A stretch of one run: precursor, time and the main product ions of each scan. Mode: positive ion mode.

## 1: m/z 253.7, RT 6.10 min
253.9 (100.0%) 238.5 (2.1%) 236.6 (56.2%) 235.5 (13.5%) 210.2 (5.4%) 206.8 (5.6%) 196.9 (13.1%) 194.8 (3.4%) 193.8 (3.8%) 178.6 (11.8%) 177.9 (3.1%) 174.8 (7.8%) 173.4 (6.9%) 162.2 (16.0%) 116.3 (15.7%) 96.7 (4.0%) 87.8 (10.0%)

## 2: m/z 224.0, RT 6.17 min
223.9 (13.1%) 214.2 (8.7%) 209.3 (3.8%) 206.8 (57.5%) 196.8 (3.1%) 195.7 (12.8%) 195.0 (25.6%) 191.6 (11.4%) 177.7 (100.0%) 176.8 (19.4%) 175.7 (19.4%) 163.9 (3.0%) 161.0 (7.8%) 148.8 (6.8%) 147.9 (4.2%)

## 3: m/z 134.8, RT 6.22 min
134.7 (16.3%) 124.7 (26.1%) 120.8 (25.6%) 119.8 (22.1%) 118.9 (18.1%) 116.7 (100.0%) 106.9 (19.3%) 102.5 (17.7%) 101.8 (6.7%) 92.6 (7.3%) 88.8 (7.9%) 87.6 (14.1%) 72.8 (17.9%) 44.5 (16.3%)

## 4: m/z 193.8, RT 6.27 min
193.8 (8.7%) 179.5 (100.0%) 178.5 (3.0%) 175.3 (4.9%) 164.6 (4.7%) 161.6 (72.0%) 160.5 (9.2%) 158.0 (1.4%) 146.7 (1.6%) 131.9 (1.6%) 116.6 (3.1%) 58.8 (2.9%)

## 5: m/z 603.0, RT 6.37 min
603.0 (97.9%) 503.8 (7.5%) 487.2 (11.6%) 475.2 (4.8%) 457.2 (7.2%) 406.9 (100.0%) 359.8 (10.1%) 310.0 (29.5%) 260.7 (13.8%) 243.8 (21.4%) 226.9 (7.8%)

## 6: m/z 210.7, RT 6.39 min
211.0 (73.1%) 196.6 (15.3%) 195.9 (20.1%) 193.6 (8.3%) 192.5 (10.2%) 182.6 (2.1%) 178.5 (14.6%) 177.6 (30.3%) 168.7 (5.8%) 166.4 (9.4%) 165.4 (9.9%) 154.4 (11.6%) 148.8 (100.0%) 114.9 (2.5%) 83.8 (12.8%) 69.8 (10.1%)

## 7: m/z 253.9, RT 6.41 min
253.9 (100.0%) 237.8 (2.4%) 236.8 (23.5%) 235.6 (2.3%) 234.3 (6.1%) 227.4 (1.2%) 222.9 (6.1%) 221.3 (1.2%) 220.7 (3.4%) 219.4 (4.1%) 218.7 (1.3%) 195.0 (8.0%) 194.3 (6.3%) 192.0 (6.8%) 163.7 (1.9%) 123.1 (11.8%)

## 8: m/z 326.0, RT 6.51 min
325.8 (14.6%) 308.8 (3.9%) 297.5 (4.0%) 274.4 (2.0%) 212.9 (7.4%) 210.7 (100.0%) 194.2 (3.9%) 157.3 (30.2%) 154.9 (7.9%) 147.8 (3.2%)

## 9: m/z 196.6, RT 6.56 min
196.9 (19.6%) 182.4 (1.7%) 181.4 (62.8%) 180.7 (13.5%) 179.5 (2.2%) 178.8 (6.4%) 177.5 (2.0%) 168.7 (5.9%) 167.9 (2.8%) 164.6 (10.2%) 163.6 (100.0%) 152.9 (2.9%) 151.8 (4.7%) 140.5 (3.4%) 134.5 (2.8%) 120.6 (2.3%) 119.9 (2.7%) 112.8 (2.0%)

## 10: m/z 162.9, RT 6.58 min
162.8 (100.0%) 152.4 (9.7%) 150.7 (3.6%) 149.6 (16.4%) 148.6 (25.4%) 146.5 (9.5%) 134.9 (12.0%) 133.5 (3.5%) 131.4 (7.0%) 130.6 (7.0%) 120.9 (12.4%) 120.0 (6.3%) 118.6 (31.7%) 116.6 (4.6%) 106.6 (18.7%) 104.6 (7.7%) 100.7 (11.1%) 88.8 (9.0%) 84.8 (10.4%)

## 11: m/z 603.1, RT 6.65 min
603.0 (100.0%) 585.9 (11.7%) 503.8 (12.7%) 456.9 (13.0%) 406.9 (58.5%) 360.0 (4.1%) 243.8 (46.3%)

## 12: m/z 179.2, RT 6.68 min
177.6 (4.2%) 170.5 (19.4%) 164.8 (4.0%) 162.4 (3.8%) 161.8 (11.9%) 160.8 (24.8%) 150.5 (25.6%) 148.7 (24.5%) 147.0 (31.1%) 134.5 (8.3%) 133.6 (9.6%) 119.8 (7.5%) 104.8 (100.0%)

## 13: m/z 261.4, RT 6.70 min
253.5 (30.6%) 251.9 (100.0%) 245.0 (22.4%) 243.9 (32.3%) 236.0 (13.5%) 232.5 (69.8%) 229.8 (22.9%) 228.8 (22.1%) 227.2 (8.0%) 217.4 (19.2%) 215.6 (10.4%) 197.4 (17.5%) 196.8 (25.8%) 147.7 (92.0%) 137.2 (18.7%) 136.0 (43.2%)

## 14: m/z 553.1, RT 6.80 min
553.0 (100.0%) 535.8 (5.1%) 406.9 (2.6%) 344.1 (6.5%) 342.6 (51.5%) 308.7 (9.6%) 244.0 (36.1%) 211.6 (11.6%)

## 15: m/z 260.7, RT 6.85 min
260.8 (100.0%) 251.5 (6.1%) 246.3 (1.7%) 243.0 (14.0%) 242.4 (19.1%) 232.8 (38.5%) 223.6 (11.4%) 216.4 (5.5%) 215.7 (5.8%) 214.8 (5.0%) 204.6 (4.3%) 199.9 (7.6%) 198.8 (1.2%) 182.9 (2.2%) 162.3 (5.8%) 150.5 (3.7%) 147.8 (2.3%) 135.8 (17.8%)

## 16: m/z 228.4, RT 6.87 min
217.5 (3.7%) 211.8 (13.6%) 210.7 (100.0%) 209.7 (4.8%) 202.7 (12.3%) 200.8 (2.6%) 196.5 (4.9%) 195.7 (17.8%) 192.8 (11.4%) 182.9 (3.6%) 180.9 (46.7%) 157.4 (7.7%) 85.7 (8.2%)

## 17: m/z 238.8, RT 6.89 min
238.5 (10.1%) 227.6 (2.9%) 224.5 (3.7%) 220.6 (17.2%) 209.6 (12.4%) 206.5 (3.2%) 203.0 (3.7%) 197.0 (1.8%) 192.5 (12.8%) 176.5 (8.2%) 162.8 (100.0%) 162.2 (7.6%) 136.8 (3.3%) 116.7 (13.5%)

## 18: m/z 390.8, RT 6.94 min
390.8 (2.4%) 385.9 (1.5%) 358.8 (1.4%) 355.8 (1.0%) 343.5 (1.7%) 278.6 (82.5%) 277.9 (2.3%) 277.0 (1.1%) 260.2 (27.6%) 166.6 (43.9%) 149.4 (1.2%) 148.8 (100.0%) 112.3 (2.7%)

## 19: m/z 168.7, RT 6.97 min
169.0 (9.1%) 154.4 (41.4%) 152.0 (2.2%) 150.7 (100.0%) 140.7 (6.0%) 138.9 (5.8%) 136.6 (10.9%) 132.6 (15.2%) 126.9 (3.8%) 123.9 (3.3%) 122.7 (49.3%) 109.0 (2.0%) 106.8 (10.1%) 105.1 (6.8%) 94.9 (5.2%) 80.8 (6.0%) 79.5 (9.1%) 61.6 (6.2%)

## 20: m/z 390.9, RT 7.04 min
390.7 (1.6%) 278.7 (70.7%) 277.9 (4.9%) 260.4 (30.1%) 258.0 (1.2%) 166.7 (54.2%) 148.8 (100.0%) 112.6 (2.2%) 111.9 (1.6%)

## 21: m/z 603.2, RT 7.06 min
603.0 (100.0%) 586.3 (3.6%) 585.7 (4.1%) 550.9 (10.7%) 503.8 (4.9%) 456.6 (3.6%) 429.0 (2.5%) 406.9 (62.4%) 261.0 (5.0%) 259.9 (1.9%) 243.9 (14.6%)

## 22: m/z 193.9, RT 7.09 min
193.7 (10.4%) 179.5 (100.0%) 176.4 (2.9%) 175.2 (3.9%) 163.5 (1.1%) 161.6 (63.7%) 146.7 (1.0%) 130.8 (7.7%)

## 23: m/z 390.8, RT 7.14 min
373.2 (1.9%) 278.6 (63.3%) 260.3 (21.0%) 244.1 (1.3%) 180.6 (1.9%) 166.7 (54.4%) 165.1 (1.7%) 162.7 (2.1%) 148.9 (100.0%) 112.3 (2.1%)

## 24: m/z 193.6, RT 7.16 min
193.8 (4.7%) 179.5 (100.0%) 174.8 (21.0%) 171.4 (2.7%) 164.8 (5.6%) 161.6 (54.5%) 160.8 (6.8%) 156.9 (4.4%) 149.3 (3.0%) 146.8 (3.1%) 134.8 (2.2%) 116.7 (1.1%) 100.3 (2.4%)

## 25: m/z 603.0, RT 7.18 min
603.1 (100.0%) 586.1 (3.8%) 584.9 (18.2%) 523.3 (1.3%) 504.0 (6.5%) 406.9 (63.2%) 406.0 (13.4%) 389.7 (5.2%) 359.8 (15.3%) 322.0 (4.0%) 243.9 (20.5%)

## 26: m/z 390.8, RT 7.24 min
380.9 (1.3%) 278.7 (72.7%) 277.6 (1.1%) 260.3 (21.8%) 259.2 (3.0%) 257.6 (2.3%) 256.9 (1.7%) 244.9 (1.6%) 243.7 (1.5%) 166.6 (42.7%) 149.5 (2.5%) 148.8 (100.0%) 147.1 (1.9%) 112.5 (4.8%)

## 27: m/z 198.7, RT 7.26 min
198.8 (100.0%) 184.4 (27.9%) 180.8 (84.9%) 171.6 (8.0%) 166.7 (35.9%) 165.4 (1.9%) 163.8 (11.3%) 162.4 (64.3%) 152.6 (20.5%) 151.8 (10.2%) 148.8 (10.7%) 124.4 (4.7%) 104.5 (38.4%) 98.7 (8.2%) 85.8 (12.1%) 82.7 (7.4%)

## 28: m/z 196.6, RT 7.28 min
196.9 (17.6%) 188.2 (4.0%) 182.5 (12.4%) 181.4 (55.0%) 180.4 (17.0%) 178.8 (6.9%) 173.3 (4.2%) 168.9 (10.4%) 167.8 (2.9%) 164.5 (11.0%) 163.6 (100.0%) 152.7 (5.5%) 149.7 (5.1%) 136.7 (2.5%) 98.6 (3.2%) 84.6 (1.1%) 72.2 (1.2%)

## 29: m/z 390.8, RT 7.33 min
371.8 (1.3%) 354.6 (3.4%) 343.7 (1.3%) 300.6 (1.1%) 278.6 (100.0%) 277.8 (2.2%) 277.1 (1.9%) 260.3 (12.9%) 259.0 (1.2%) 258.1 (2.1%) 245.1 (2.1%) 243.8 (1.5%) 166.7 (50.5%) 164.5 (1.4%) 148.9 (97.0%) 147.7 (1.1%) 112.0 (5.9%)

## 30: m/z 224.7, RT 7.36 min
224.8 (100.0%) 207.9 (32.4%) 206.6 (35.9%) 195.6 (26.1%) 181.0 (41.4%) 178.7 (75.1%) 177.5 (95.8%) 176.1 (8.7%) 167.9 (17.9%) 148.6 (7.6%) 138.8 (15.4%) 84.6 (11.9%)

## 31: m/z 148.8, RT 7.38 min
148.9 (76.5%) 145.5 (5.5%) 134.5 (66.5%) 130.5 (8.4%) 129.4 (4.9%) 120.8 (12.2%) 116.5 (100.0%) 102.5 (7.9%) 87.6 (8.1%)

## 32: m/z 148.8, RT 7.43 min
148.9 (100.0%) 146.4 (8.8%) 138.5 (7.5%) 134.6 (22.1%) 133.3 (16.1%) 131.5 (12.9%) 130.8 (58.0%) 129.8 (7.3%) 120.7 (13.4%) 116.7 (92.3%) 115.7 (3.0%) 106.7 (12.0%) 102.7 (4.0%) 101.7 (6.7%) 92.9 (30.6%) 73.8 (15.2%)

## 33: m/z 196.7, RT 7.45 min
196.9 (51.1%) 193.7 (7.5%) 182.4 (4.3%) 181.3 (57.5%) 180.3 (5.7%) 178.7 (17.2%) 176.8 (2.2%) 168.8 (11.8%) 164.6 (30.6%) 163.7 (100.0%) 160.4 (4.9%) 153.5 (1.1%) 151.8 (1.2%) 150.7 (4.3%) 120.1 (10.3%) 108.6 (1.2%)

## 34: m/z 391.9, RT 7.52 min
279.7 (3.9%) 278.6 (92.3%) 260.5 (23.9%) 259.8 (12.3%) 258.6 (2.5%) 167.8 (1.3%) 166.6 (49.3%) 150.0 (2.9%) 148.9 (100.0%) 148.3 (3.2%) 112.5 (4.4%) 111.8 (2.2%)

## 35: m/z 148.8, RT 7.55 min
148.7 (100.0%) 134.6 (17.0%) 133.9 (19.9%) 130.7 (11.9%) 129.9 (10.3%) 125.4 (20.1%) 120.7 (7.6%) 116.6 (92.9%) 107.9 (10.4%) 107.0 (3.4%) 105.9 (5.1%) 90.6 (4.7%)

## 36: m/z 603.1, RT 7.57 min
603.1 (100.0%) 586.1 (9.6%) 585.0 (4.9%) 503.8 (1.5%) 456.9 (12.8%) 406.9 (47.3%) 359.8 (5.9%) 243.9 (26.5%) 231.8 (1.2%)

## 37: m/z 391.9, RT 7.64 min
372.9 (1.1%) 279.6 (8.4%) 278.6 (84.2%) 261.1 (3.3%) 260.3 (35.7%) 259.5 (7.9%) 258.7 (2.3%) 257.4 (1.2%) 166.6 (49.3%) 149.9 (6.8%) 148.9 (100.0%) 112.5 (5.8%) 111.6 (1.4%)

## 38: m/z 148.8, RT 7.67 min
148.8 (89.1%) 134.6 (57.9%) 130.6 (26.2%) 130.0 (4.3%) 120.9 (12.9%) 116.4 (100.0%) 104.7 (11.1%) 89.7 (5.9%) 87.8 (34.1%) 84.7 (19.5%) 72.8 (19.3%)

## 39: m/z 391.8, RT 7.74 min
373.3 (1.1%) 279.8 (3.7%) 278.6 (100.0%) 277.9 (3.8%) 261.6 (1.8%) 260.3 (39.5%) 258.8 (2.2%) 256.5 (1.3%) 252.7 (1.3%) 250.6 (1.0%) 180.7 (2.3%) 166.6 (51.0%) 149.7 (4.6%) 148.8 (96.4%) 112.7 (2.6%)

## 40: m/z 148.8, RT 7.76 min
148.9 (79.0%) 145.6 (4.6%) 134.4 (65.1%) 132.2 (3.2%) 130.9 (28.0%) 129.8 (10.3%) 120.7 (12.6%) 116.4 (100.0%) 102.0 (3.3%) 86.6 (9.3%)

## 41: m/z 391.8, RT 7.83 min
356.4 (2.6%) 279.7 (3.6%) 278.6 (77.1%) 260.4 (30.9%) 259.5 (3.7%) 184.3 (1.0%) 167.7 (2.8%) 166.7 (45.8%) 165.9 (2.1%) 149.9 (2.7%) 148.9 (100.0%) 112.5 (3.7%) 111.3 (1.9%)

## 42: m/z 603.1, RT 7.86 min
603.1 (100.0%) 588.4 (1.1%) 585.2 (3.3%) 531.9 (4.4%) 503.8 (11.7%) 456.9 (8.3%) 407.0 (73.5%) 390.0 (2.8%) 360.0 (2.9%) 260.8 (14.2%) 243.9 (29.2%) 232.8 (2.5%) 226.6 (2.4%)

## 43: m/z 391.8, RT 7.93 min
344.5 (2.9%) 328.8 (1.0%) 279.7 (9.0%) 278.6 (88.2%) 277.4 (1.4%) 260.5 (30.0%) 259.7 (6.3%) 259.0 (2.5%) 258.2 (1.4%) 256.9 (3.2%) 244.9 (1.2%) 167.8 (1.4%) 166.6 (62.9%) 149.9 (3.9%) 148.9 (100.0%) 146.7 (2.2%) 112.6 (1.4%) 112.0 (3.1%)

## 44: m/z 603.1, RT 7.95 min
603.1 (100.0%) 586.2 (5.0%) 585.4 (3.1%) 522.0 (3.8%) 503.9 (4.0%) 474.8 (3.5%) 456.8 (6.8%) 407.0 (70.7%) 406.4 (1.6%) 359.9 (26.6%) 260.5 (6.0%) 243.9 (16.5%)

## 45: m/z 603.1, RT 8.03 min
603.0 (100.0%) 586.1 (3.6%) 585.3 (2.3%) 516.1 (2.9%) 504.0 (4.1%) 456.8 (2.1%) 454.2 (1.1%) 406.9 (60.5%) 360.0 (3.7%) 352.5 (2.4%) 261.0 (3.0%) 243.9 (13.6%) 232.5 (1.4%) 196.8 (1.9%)

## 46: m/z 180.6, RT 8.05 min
180.9 (29.2%) 170.1 (4.8%) 166.5 (11.1%) 165.6 (13.4%) 162.7 (100.0%) 152.4 (3.8%) 150.5 (7.8%) 149.5 (11.8%) 148.7 (45.7%) 147.7 (3.9%) 132.0 (20.3%) 122.7 (19.2%) 118.7 (4.4%) 117.6 (26.3%) 105.7 (6.0%) 104.9 (27.4%) 98.6 (7.3%)

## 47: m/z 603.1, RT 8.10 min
603.0 (100.0%) 586.0 (22.9%) 584.8 (6.6%) 503.9 (11.7%) 464.5 (1.9%) 456.9 (8.6%) 407.0 (91.8%) 389.7 (3.0%) 359.8 (14.9%) 260.8 (4.0%) 243.8 (47.1%)

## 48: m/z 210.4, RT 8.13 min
210.1 (5.3%) 196.7 (7.9%) 195.3 (100.0%) 193.2 (9.0%) 192.5 (52.5%) 182.4 (16.0%) 181.3 (28.7%) 177.5 (61.4%) 148.8 (32.6%) 136.5 (7.3%) 133.7 (13.0%)

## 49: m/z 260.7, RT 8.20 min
260.8 (100.0%) 246.5 (36.6%) 245.8 (5.2%) 243.1 (1.2%) 233.6 (3.9%) 232.8 (25.6%) 231.6 (8.9%) 229.1 (1.0%) 217.6 (6.2%) 216.5 (4.0%) 215.8 (6.4%) 214.6 (6.2%) 197.1 (3.2%) 182.6 (3.0%) 170.6 (3.3%) 162.8 (2.2%) 154.7 (3.1%) 144.7 (1.5%) 135.8 (37.6%) 106.8 (2.5%)

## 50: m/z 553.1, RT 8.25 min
534.6 (22.1%) 523.0 (12.0%) 518.9 (24.4%) 516.9 (4.9%) 485.4 (34.4%) 465.0 (6.3%) 422.9 (16.7%) 416.6 (8.5%) 387.4 (10.0%) 358.5 (10.7%) 342.9 (81.1%) 325.8 (58.7%) 310.1 (19.4%) 243.8 (100.0%) 237.3 (24.5%) 229.9 (24.4%)

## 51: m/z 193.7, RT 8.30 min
193.8 (16.9%) 180.6 (1.3%) 179.5 (100.0%) 178.2 (2.6%) 175.7 (4.6%) 164.6 (5.8%) 161.6 (32.8%) 160.9 (4.2%) 153.6 (1.9%) 150.6 (1.5%) 146.7 (3.2%) 139.4 (1.1%) 93.5 (2.2%) 58.7 (4.1%) 57.6 (1.4%)

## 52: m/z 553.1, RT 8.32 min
553.2 (100.0%) 534.5 (4.3%) 526.1 (23.1%) 525.1 (6.6%) 523.9 (9.6%) 506.6 (3.7%) 403.1 (14.8%) 370.6 (5.7%) 342.7 (17.6%) 325.9 (5.4%) 325.0 (10.4%) 243.9 (20.2%) 243.2 (3.3%) 211.5 (14.3%)

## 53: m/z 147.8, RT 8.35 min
147.6 (89.4%) 137.5 (42.0%) 130.6 (100.0%) 129.8 (90.9%) 114.4 (29.2%) 104.5 (58.7%)

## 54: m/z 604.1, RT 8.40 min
604.0 (100.0%) 602.5 (15.2%) 587.2 (4.0%) 503.9 (5.8%) 488.9 (41.4%) 460.8 (3.8%) 457.9 (1.3%) 408.0 (48.0%) 407.0 (10.3%) 361.2 (6.5%) 360.1 (4.1%) 260.8 (2.6%) 244.9 (6.6%) 226.8 (2.0%) 196.4 (3.8%)

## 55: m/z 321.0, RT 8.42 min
321.0 (13.6%) 312.4 (33.0%) 307.1 (54.6%) 306.1 (3.7%) 305.5 (44.6%) 303.5 (86.0%) 302.8 (7.8%) 298.6 (100.0%) 292.5 (18.9%) 278.1 (8.9%) 274.7 (31.8%) 273.4 (6.0%) 265.8 (28.1%) 259.7 (11.7%) 245.5 (10.9%) 83.0 (8.1%)

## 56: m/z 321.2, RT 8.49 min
313.4 (26.4%) 312.4 (52.0%) 310.1 (11.1%) 306.5 (43.4%) 302.9 (46.0%) 301.8 (17.4%) 298.7 (100.0%) 293.7 (2.7%) 278.6 (6.6%) 264.5 (10.5%) 247.5 (22.6%) 232.7 (15.4%) 207.9 (20.8%) 195.9 (11.9%) 180.6 (13.6%) 140.5 (21.1%)

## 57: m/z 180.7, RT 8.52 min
180.9 (31.8%) 166.5 (7.9%) 165.5 (9.1%) 162.7 (100.0%) 161.1 (3.9%) 152.9 (16.0%) 152.1 (6.8%) 150.5 (6.0%) 149.6 (3.5%) 148.7 (52.2%) 144.9 (22.8%) 122.8 (45.5%) 120.9 (9.7%) 104.8 (7.5%)

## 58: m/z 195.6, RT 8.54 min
195.6 (2.6%) 182.9 (5.4%) 181.4 (20.3%) 180.6 (20.1%) 179.6 (2.5%) 178.6 (13.8%) 176.7 (4.6%) 175.6 (2.2%) 170.4 (2.5%) 169.7 (3.3%) 168.8 (3.3%) 166.5 (5.7%) 163.6 (100.0%) 162.8 (11.9%) 150.6 (3.2%) 119.7 (2.9%) 88.5 (3.5%)

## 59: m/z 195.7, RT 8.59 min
196.0 (3.1%) 192.9 (5.7%) 181.5 (100.0%) 180.8 (19.1%) 178.9 (11.7%) 176.8 (15.5%) 172.9 (7.6%) 167.9 (6.5%) 166.7 (2.0%) 163.6 (98.6%) 162.6 (11.8%) 154.7 (4.2%) 151.8 (4.5%) 150.2 (8.2%) 119.7 (5.3%) 88.6 (6.9%) 87.9 (2.5%)

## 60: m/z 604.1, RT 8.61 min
604.1 (100.0%) 571.0 (8.1%) 505.1 (15.7%) 504.1 (7.6%) 488.8 (9.7%) 456.4 (7.7%) 407.9 (69.5%) 406.9 (23.2%) 279.8 (4.7%) 243.8 (10.6%) 228.7 (11.8%)

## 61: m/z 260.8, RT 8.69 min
260.9 (100.0%) 243.6 (4.6%) 241.8 (4.7%) 235.2 (0.8%) 233.9 (1.3%) 232.9 (7.1%) 232.0 (3.5%) 218.6 (1.4%) 215.7 (1.3%) 204.8 (3.6%) 200.4 (1.2%) 197.4 (2.6%) 180.7 (1.1%) 168.7 (2.7%) 147.0 (2.9%) 136.9 (2.9%) 135.8 (11.2%)

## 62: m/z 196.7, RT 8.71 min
196.9 (100.0%) 187.3 (5.2%) 182.6 (16.1%) 181.6 (18.2%) 181.0 (19.5%) 179.9 (1.6%) 178.7 (7.9%) 177.8 (11.1%) 173.5 (27.2%) 168.9 (51.6%) 167.9 (5.3%) 164.7 (27.1%) 163.6 (63.2%) 161.7 (1.5%) 160.8 (2.2%) 141.0 (23.1%) 120.7 (14.4%) 117.8 (2.2%) 87.5 (1.0%) 71.7 (3.3%) 69.8 (4.9%)

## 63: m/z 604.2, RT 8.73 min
604.2 (100.0%) 587.3 (3.2%) 523.1 (5.5%) 505.2 (3.7%) 488.8 (7.7%) 460.9 (2.2%) 429.6 (3.6%) 407.9 (23.0%) 407.3 (31.6%) 359.9 (2.4%) 261.9 (7.8%) 244.0 (10.1%)

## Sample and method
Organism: Pseudomonas aeruginosa
Acquired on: LCQ Advantage
Treatment: taurolithocholic acid (TLCA)
Strain: PA14
Project: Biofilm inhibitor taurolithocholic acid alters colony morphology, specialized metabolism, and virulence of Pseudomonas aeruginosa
